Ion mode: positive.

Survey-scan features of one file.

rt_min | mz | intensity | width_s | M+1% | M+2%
12.02 | 491.142 | 1.1e1 | 6 | - | -
12.03 | 113.019 | 2.2e1 | 5 | - | -
12.03 | 616.474 | 2.2e1 | 4 | - | -
12.03 | 573.466 | 1.4e1 | 4 | - | -
12.03 | 151.100 | 1.2e1 | 4 | - | -
12.03 | 415.226 | 3.3e1 | 6 | - | -
12.03 | 455.192 | 1.4e1 | 4 | - | -
12.03 | 503.356 | 1.1e1 | 4 | - | -
12.04 | 446.326 | 2.9e1 | 12 | - | -
12.04 | 459.345 | 2.1e1 | 9 | - | -
12.05 | 349.306 | 3.6e1 | 3 | - | -
12.05 | 154.995 | 3.1e1 | 5 | - | -
12.05 | 140.993 | 1.5e1 | 4 | - | -
12.06 | 468.392 | 5.4e1 | 11 | - | -
12.06 | 313.243 | 5.0e1 | 6 | - | -
12.06 | 381.340 | 3.8e1 | 7 | - | -
12.06 | 533.367 | 2.7e1 | 4 | - | -
12.07 | 411.351 | 3.4e1 | 6 | - | -
12.07 | 322.301 | 2.5e1 | 5 | - | -
12.07 | 128.952 | 1.9e1 | 12 | - | -
12.08 | 371.291 | 3.4e1 | 4 | - | -
12.08 | 111.979 | 1.3e1 | 3 | - | -
12.08 | 117.967 | 1.1e1 | 3 | - | -
12.08 | 143.963 | 3.6e1 | 11 | - | -
12.09 | 393.326 | 3.2e1 | 6 | - | -
12.09 | 165.989 | 1.5e1 | 5 | - | -
12.10 | 415.310 | 6.1e1 | 9 | - | -
12.10 | 305.274 | 1.3e1 | 3 | - | -
12.11 | 155.003 | 2.0e1 | 7 | - | -
12.12 | 139.990 | 5.2e1 | 8 | - | -
12.12 | 352.310 | 3.8e1 | 4 | - | -
12.12 | 112.521 | 2.0e1 | 10 | - | -
12.14 | 371.283 | 5.5e1 | 11 | - | -
12.14 | 394.350 | 2.3e1 | 7 | - | -
12.14 | 113.016 | 2.1e1 | 21 | - | -
12.14 | 296.143 | 1.5e1 | 4 | - | -
12.14 | 115.965 | 2.3e1 | 6 | - | -
12.16 | 415.304 | 5.2e1 | 4 | - | -
12.17 | 184.988 | 3.8e1 | 20 | - | -
12.17 | 532.390 | 2.4e1 | 7 | - | -
12.18 | 393.328 | 3.3e1 | 5 | - | -
12.18 | 275.632 | 1.6e1 | 5 | - | -
12.19 | 349.300 | 5.7e1 | 12 | - | -
12.19 | 165.994 | 1.1e1 | 4 | - | -
12.19 | 144.986 | 1.6e1 | 6 | - | -
12.19 | 117.958 | 1.2e1 | 3 | - | -
12.20 | 277.190 | 4.4e1 | 9 | - | -
12.20 | 101.076 | 1.5e1 | 4 | - | -
12.22 | 518.327 | 2.3e1 | 8 | - | -
12.22 | 100.009 | 1.6e1 | 6 | - | -
12.22 | 428.334 | 1.2e1 | 4 | - | -
12.23 | 350.328 | 2.6e1 | 6 | - | -
12.23 | 243.891 | 2.1e1 | 3 | - | -
12.23 | 537.323 | 1.8e1 | 4 | - | -
12.23 | 130.973 | 1.2e1 | 5 | - | -
12.24 | 532.383 | 2.0e1 | 7 | - | -
12.24 | 297.142 | 1.8e1 | 4 | - | -
12.24 | 472.372 | 1.6e1 | 8 | - | -
12.24 | 296.142 | 1.5e1 | 4 | - | -
12.24 | 493.325 | 1.4e1 | 3 | - | -
12.24 | 139.989 | 5.2e1 | 8 | - | -
12.24 | 438.399 | 1.1e1 | 3 | - | -
12.25 | 579.297 | 5.0e1 | 14 | - | -
12.25 | 158.008 | 1.6e1 | 4 | - | -
12.25 | 137.969 | 1.2e1 | 8 | - | -
12.27 | 113.019 | 2.2e1 | 13 | - | -
12.27 | 128.956 | 2.2e1 | 8 | - | -
12.27 | 261.225 | 1.4e1 | 6 | - | -
12.28 | 130.969 | 1.4e1 | 3 | - | -
12.30 | 140.954 | 1.4e1 | 4 | - | -
12.30 | 405.262 | 1.2e1 | 5 | - | -
12.32 | 243.893 | 2.0e1 | 4 | - | -
12.32 | 459.338 | 1.8e1 | 6 | - | -
12.32 | 340.367 | 1.4e1 | 3 | - | -
12.32 | 412.219 | 1.2e1 | 3 | - | -
12.33 | 140.999 | 2.7e1 | 10 | - | -
12.33 | 394.349 | 1.3e1 | 7 | - | -
12.34 | 597.317 | 1.4e1 | 4 | - | -
12.35 | 137.963 | 1.1e1 | 7 | - | -
12.37 | 115.965 | 3.0e1 | 13 | - | -
12.39 | 100.013 | 1.4e1 | 8 | - | -
12.40 | 128.956 | 1.9e1 | 4 | - | -
12.40 | 340.372 | 1.8e1 | 4 | - | -
12.40 | 117.961 | 1.8e1 | 7 | - | -
12.41 | 130.967 | 1.3e1 | 5 | - | -
12.42 | 143.963 | 4.3e1 | 25 | - | -
12.42 | 182.994 | 1.4e1 | 4 | - | -
12.44 | 113.966 | 5.0e1 | 39 | - | -
12.45 | 480.313 | 4.8e1 | 5 | - | -
12.45 | 186.978 | 2.5e1 | 4 | - | -
12.45 | 140.997 | 2.3e1 | 4 | - | -
12.46 | 128.953 | 2.1e1 | 6 | - | -
12.46 | 144.985 | 1.2e1 | 5 | - | -
12.46 | 130.972 | 1.3e1 | 4 | - | -
12.46 | 137.962 | 1.1e1 | 5 | - | -
12.48 | 480.309 | 4.5e1 | 6 | - | -
12.48 | 112.520 | 3.2e1 | 7 | - | -
12.48 | 117.961 | 1.5e1 | 3 | - | -
12.49 | 111.980 | 1.2e1 | 4 | - | -
12.50 | 125.964 | 1.8e1 | 4 | - | -
12.50 | 433.236 | 1.6e1 | 4 | - | -
12.51 | 184.987 | 4.2e1 | 10 | - | -
12.51 | 512.417 | 3.8e1 | 5 | - | -
12.51 | 243.890 | 2.5e1 | 8 | - | -
12.51 | 223.997 | 1.8e1 | 4 | - | -
12.52 | 139.989 | 5.7e1 | 13 | - | -
12.52 | 158.964 | 3.3e1 | 9 | - | -
12.52 | 600.466 | 1.2e1 | 4 | - | -
12.52 | 480.316 | 4.4e1 | 3 | - | -
12.52 | 149.025 | 3.8e1 | 11 | - | -
12.53 | 557.448 | 1.4e1 | 8 | - | -
12.54 | 340.369 | 2.1e1 | 3 | - | -
12.55 | 473.351 | 3.2e1 | 7 | - | -
12.55 | 112.965 | 1.3e1 | 4 | - | -
12.56 | 473.342 | 2.6e1 | 5 | - | -
12.56 | 112.516 | 2.6e1 | 5 | - | -
12.56 | 517.367 | 2.6e1 | 9 | - | -
12.57 | 556.450 | 2.3e1 | 5 | - | -
12.58 | 512.425 | 4.9e1 | 5 | - | -
12.58 | 140.995 | 2.4e1 | 4 | - | -
12.59 | 241.888 | 3.1e1 | 7 | - | -
12.59 | 100.013 | 1.8e1 | 16 | - | -
12.59 | 144.975 | 1.0e1 | 4 | - | -
12.61 | 115.968 | 3.1e1 | 11 | - | -
12.61 | 517.378 | 2.9e1 | 9 | - | -
12.62 | 117.963 | 1.5e1 | 4 | - | -
12.63 | 512.418 | 5.1e1 | 8 | - | -
12.63 | 430.347 | 1.2e1 | 5 | - | -
12.64 | 468.391 | 5.4e1 | 9 | - | -
12.65 | 182.971 | 3.5e1 | 3 | - | -
12.67 | 144.987 | 1.1e1 | 4 | - | -
12.68 | 113.016 | 2.2e1 | 23 | - | -
12.68 | 363.324 | 1.1e1 | 5 | - | -
12.68 | 128.954 | 1.9e1 | 10 | - | -
12.69 | 468.399 | 6.2e1 | 6 | 31 | -
12.69 | 451.367 | 2.6e1 | 7 | - | -
12.69 | 112.517 | 2.3e1 | 5 | - | -
12.69 | 142.995 | 1.5e1 | 5 | - | -
12.69 | 303.696 | 1.2e1 | 5 | - | -
12.70 | 140.996 | 2.2e1 | 4 | - | -
12.70 | 149.026 | 1.9e1 | 2 | - | -
12.70 | 125.966 | 1.6e1 | 7 | - | -
12.71 | 223.992 | 1.9e1 | 12 | - | -
12.71 | 140.957 | 1.5e1 | 4 | - | -
12.72 | 101.073 | 1.3e1 | 12 | - | -
12.73 | 340.363 | 3.6e1 | 7 | - | -
12.74 | 112.520 | 2.5e1 | 8 | - | -
12.74 | 117.959 | 1.2e1 | 6 | - | -
12.74 | 178.990 | 1.1e1 | 6 | - | -
12.74 | 184.991 | 4.5e1 | 8 | - | -
12.75 | 241.887 | 2.6e1 | 5 | - | -
12.76 | 115.967 | 3.4e1 | 25 | - | -
12.76 | 588.365 | 3.1e1 | 10 | - | -
12.76 | 303.693 | 1.9e1 | 7 | - | -
12.76 | 101.507 | 1.4e1 | 10 | - | -
12.76 | 547.330 | 1.2e1 | 8 | - | -
12.77 | 143.963 | 4.4e1 | 11 | - | -
12.77 | 155.000 | 2.0e1 | 4 | - | -
12.79 | 165.989 | 1.8e1 | 7 | - | -
12.80 | 517.364 | 1.6e1 | 4 | - | -
12.81 | 407.342 | 4.2e1 | 7 | - | -
12.81 | 385.296 | 3.7e1 | 4 | - | -
12.81 | 512.428 | 2.2e1 | 6 | - | -
12.82 | 140.995 | 2.6e1 | 8 | - | -
12.82 | 438.378 | 1.5e1 | 6 | - | -
12.84 | 111.522 | 4.6e1 | 38 | - | -
12.84 | 223.995 | 2.1e1 | 5 | - | -
12.84 | 145.957 | 1.7e1 | 6 | - | -
12.86 | 394.358 | 2.5e1 | 5 | - | -
12.87 | 512.419 | 2.4e1 | 6 | - | -
12.88 | 137.970 | 1.2e1 | 10 | - | -
12.89 | 110.020 | 4.2e1 | 64 | - | -
12.89 | 335.266 | 2.4e1 | 4 | - | -
12.89 | 340.357 | 2.2e1 | 4 | - | -
12.89 | 117.967 | 1.1e1 | 3 | - | -
12.90 | 407.338 | 3.2e1 | 3 | - | -
12.90 | 154.973 | 2.2e1 | 3 | - | -
12.90 | 386.309 | 1.7e1 | 4 | - | -
12.91 | 141.000 | 3.2e1 | 18 | - | -
12.92 | 141.962 | 6.2e1 | 8 | - | -
12.92 | 223.991 | 1.3e1 | 5 | - | -
12.92 | 546.322 | 1.2e1 | 4 | - | -
12.93 | 184.988 | 5.0e1 | 12 | - | -
12.93 | 385.296 | 4.3e1 | 9 | - | -
12.93 | 243.888 | 2.7e1 | 7 | - | -
12.94 | 245.884 | 1.1e1 | 7 | - | -
12.95 | 158.964 | 2.6e1 | 7 | - | -
12.95 | 340.361 | 2.3e1 | 4 | - | -
12.95 | 812.482 | 1.9e1 | 4 | - | -
12.95 | 128.958 | 1.7e1 | 7 | - | -
12.96 | 111.524 | 4.6e1 | 5 | - | -
12.96 | 243.893 | 2.6e1 | 13 | - | -
12.96 | 336.270 | 1.4e1 | 5 | - | -
12.96 | 101.007 | 1.2e1 | 5 | - | -
12.96 | 563.213 | 2.9e1 | 7 | - | -
12.97 | 143.960 | 4.7e1 | 5 | - | -
12.97 | 531.276 | 4.2e1 | 8 | - | -
12.97 | 140.994 | 2.4e1 | 5 | - | -
12.97 | 659.375 | 2.0e1 | 3 | - | -
12.97 | 228.246 | 1.1e1 | 4 | - | -
